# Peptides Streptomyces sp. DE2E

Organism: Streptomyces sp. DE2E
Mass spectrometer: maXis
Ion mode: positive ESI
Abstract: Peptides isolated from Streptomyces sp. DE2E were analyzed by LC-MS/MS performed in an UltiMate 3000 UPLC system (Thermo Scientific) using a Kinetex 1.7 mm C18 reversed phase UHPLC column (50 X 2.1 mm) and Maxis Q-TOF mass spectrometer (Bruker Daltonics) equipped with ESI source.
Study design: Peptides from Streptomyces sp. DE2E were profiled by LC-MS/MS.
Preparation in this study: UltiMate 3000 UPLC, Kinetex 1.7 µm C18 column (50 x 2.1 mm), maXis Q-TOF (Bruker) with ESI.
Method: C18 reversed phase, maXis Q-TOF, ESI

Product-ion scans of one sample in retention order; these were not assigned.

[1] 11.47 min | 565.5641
177.044; 41
211.102; 41
226.950; 56
281.243; 47
281.293; 144
282.240; 166
282.277; 1000
283.286; 185
284.286; 41
299.299; 173
300.307; 43
309.295; 41
309.325; 153
310.312; 741
311.308; 122
327.334; 138

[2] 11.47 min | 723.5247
158.968; 61
170.972; 119
177.022; 70
177.065; 49
189.048; 53
226.937; 55
233.046; 59
250.105; 51
253.114; 55
255.104; 63
278.143; 49
305.086; 86
305.211; 72
334.990; 61
365.967; 53
368.215; 71
387.345; 57
392.858; 52
394.978; 59
418.951; 72
423.093; 49
495.262; 54
559.545; 48
586.985; 78
587.297; 63
587.466; 204
587.547; 1000
588.467; 55
588.542; 190
589.278; 66
589.557; 136
599.310; 49
678.110; 55
683.039; 48
685.452; 174
686.484; 70

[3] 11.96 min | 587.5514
122.088; 74
123.047; 71
135.000; 125
146.998; 61
158.962; 80
159.038; 65
170.046; 73
170.994; 76
174.998; 59
189.015; 59
193.113; 76
223.063; 78
235.134; 71
235.920; 83
237.099; 69
248.098; 66
251.073; 62
267.141; 60
269.975; 62
271.093; 64
275.019; 73
275.087; 60
282.141; 74
286.989; 78
315.204; 65
316.196; 96
317.133; 60
328.978; 81
341.168; 78
391.239; 61
438.199; 97
451.083; 61
501.146; 85
519.272; 65
585.413; 79
587.550; 1000

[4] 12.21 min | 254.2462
95.077; 62
97.072; 40
98.076; 70
100.118; 74
105.064; 57
111.113; 99
120.080; 52
123.118; 49
142.160; 40
166.015; 43
177.002; 50
193.023; 46
193.196; 96
195.172; 119
196.163; 42
200.143; 57
210.223; 45
211.094; 80
212.203; 194
212.236; 1000
213.112; 94
213.244; 74
214.249; 64
228.097; 74
239.136; 42
254.243; 102

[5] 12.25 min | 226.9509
97.929; 62
105.037; 55
109.068; 68
109.098; 62
117.929; 58
122.098; 75
128.015; 49
128.145; 99
132.963; 82
133.954; 48
134.954; 73
141.954; 46
148.090; 71
157.977; 75
184.203; 1000
185.104; 57
185.204; 82
186.100; 51
187.099; 55
189.110; 285
211.131; 50
213.102; 100

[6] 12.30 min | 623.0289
248.972; 46
248.989; 53
269.917; 74
274.907; 47
287.948; 66
289.950; 88
290.015; 52
290.934; 62
291.939; 90
308.942; 68
329.964; 75
331.951; 193
333.939; 66
351.960; 143
353.946; 62
371.981; 52
373.966; 94
391.970; 69
393.975; 162
394.977; 83
395.978; 51
411.972; 49
411.996; 54
413.971; 118
415.977; 123
416.966; 49
455.989; 296
457.976; 108
475.946; 78
475.991; 234
476.992; 51
477.989; 252
540.007; 1000
541.013; 124
558.011; 297
623.028; 766

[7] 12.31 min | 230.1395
107.060; 301
108.066; 123
124.087; 486
126.089; 54
133.056; 53
134.067; 70
134.966; 30
139.084; 44
145.078; 33
147.049; 36
148.084; 87
149.077; 123
150.086; 34
150.910; 30
151.967; 33
172.084; 150
173.065; 38
189.064; 43
189.102; 141
190.111; 87
199.130; 42
208.009; 44
212.235; 32
213.095; 41
228.272; 34
230.142; 1000

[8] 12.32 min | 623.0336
125.994; 87
204.977; 73
245.939; 52
266.929; 52
287.945; 67
288.937; 68
289.936; 69
289.958; 78
291.934; 77
292.925; 65
309.950; 79
311.946; 67
329.953; 107
331.955; 168
333.949; 67
351.967; 129
352.941; 53
354.935; 58
393.971; 302
395.932; 49
395.970; 105
413.979; 171
415.971; 155
455.985; 216
456.980; 51
457.995; 94
475.994; 288
477.909; 63
477.980; 349
478.993; 72
539.935; 93
540.004; 1000
541.005; 214
557.943; 59
558.019; 326
623.032; 933

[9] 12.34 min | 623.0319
125.993; 52
247.928; 61
248.898; 41
248.981; 59
270.981; 53
274.937; 49
289.945; 103
290.926; 75
291.945; 79
309.952; 45
311.948; 40
329.962; 43
331.951; 146
333.930; 44
351.947; 97
353.948; 55
354.938; 43
373.955; 66
393.923; 54
393.972; 251
395.953; 68
395.977; 61
413.969; 98
413.989; 117
415.970; 175
455.985; 181
457.985; 69
475.993; 263
477.989; 403
478.994; 53
493.986; 53
540.007; 972
541.014; 149
558.014; 402
559.008; 58
623.030; 1000

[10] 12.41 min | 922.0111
125.989; 14
174.812; 14
193.990; 17
212.966; 14
219.104; 14
232.885; 20
234.994; 20
286.995; 19
341.934; 18
453.750; 19
453.951; 13
475.861; 15
478.202; 12
565.934; 14
622.000; 20
622.031; 16
631.473; 13
677.955; 30
679.008; 14
783.425; 12
789.989; 52
791.037; 18
801.476; 14
810.539; 14
843.920; 12
922.013; 1000

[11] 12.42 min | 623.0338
125.992; 54
269.938; 56
289.947; 109
290.925; 45
291.939; 71
292.923; 47
311.946; 42
331.953; 152
351.958; 86
353.960; 65
373.961; 52
393.968; 226
413.976; 172
415.978; 144
416.956; 49
455.985; 198
457.981; 80
475.993; 246
477.990; 449
478.986; 69
539.864; 44
540.006; 1000
541.013; 98
558.019; 293
559.016; 43
623.030; 769

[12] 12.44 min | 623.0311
125.991; 57
204.974; 44
247.937; 49
267.941; 43
269.936; 43
274.931; 46
287.945; 94
289.943; 100
290.930; 97
291.938; 46
292.927; 46
309.955; 50
329.954; 47
331.951; 142
333.946; 68
349.965; 68
351.959; 114
352.947; 42
353.952; 54
354.939; 42
371.967; 46
373.965; 44
393.966; 321
395.965; 48
413.973; 166
415.971; 163
455.989; 249
457.978; 73
475.997; 250
477.990; 462
540.006; 1000
541.010; 159
558.018; 379
559.024; 65
602.019; 48
623.034; 817

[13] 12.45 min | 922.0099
135.972; 13
166.028; 13
188.009; 15
212.120; 11
218.996; 12
224.966; 14
233.061; 14
262.927; 11
275.946; 14
278.884; 11
301.152; 16
316.871; 12
324.745; 11
378.796; 12
399.946; 10
453.949; 14
472.154; 11
563.917; 11
565.964; 17
581.682; 14
593.755; 11
622.005; 14
639.082; 12
664.938; 12
677.965; 24
680.058; 24
689.563; 16
705.961; 12
713.973; 16
720.893; 12
722.098; 11
733.123; 16
788.719; 12
789.988; 25
791.007; 14
922.012; 1000

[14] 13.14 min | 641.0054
191.007; 214
259.800; 378
279.134; 229
314.064; 269
337.022; 249
536.880; 259
571.696; 299
574.801; 313
574.960; 254
592.716; 318
601.898; 368
602.033; 1000

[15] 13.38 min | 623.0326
125.991; 46
204.972; 47
269.940; 50
287.948; 54
289.941; 85
291.941; 56
292.924; 40
311.948; 41
329.954; 42
331.955; 141
333.946; 48
351.961; 105
353.952; 54
373.963; 52
391.980; 43
393.971; 241
395.963; 48
411.983; 42
413.979; 141
415.972; 194
455.985; 200
457.984; 76
475.992; 228
477.989; 408
540.007; 1000
541.008; 139
558.017; 358
559.019; 43
623.031; 831

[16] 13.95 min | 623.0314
269.939; 51
287.945; 53
289.943; 66
290.928; 71
311.946; 43
331.952; 129
333.945; 49
351.961; 103
353.954; 50
373.961; 47
393.970; 281
395.971; 48
413.976; 157
415.973; 192
416.958; 44
455.988; 225
457.982; 68
475.994; 258
476.991; 42
477.990; 462
478.987; 48
540.005; 1000
541.008; 116
558.017; 350
623.032; 945
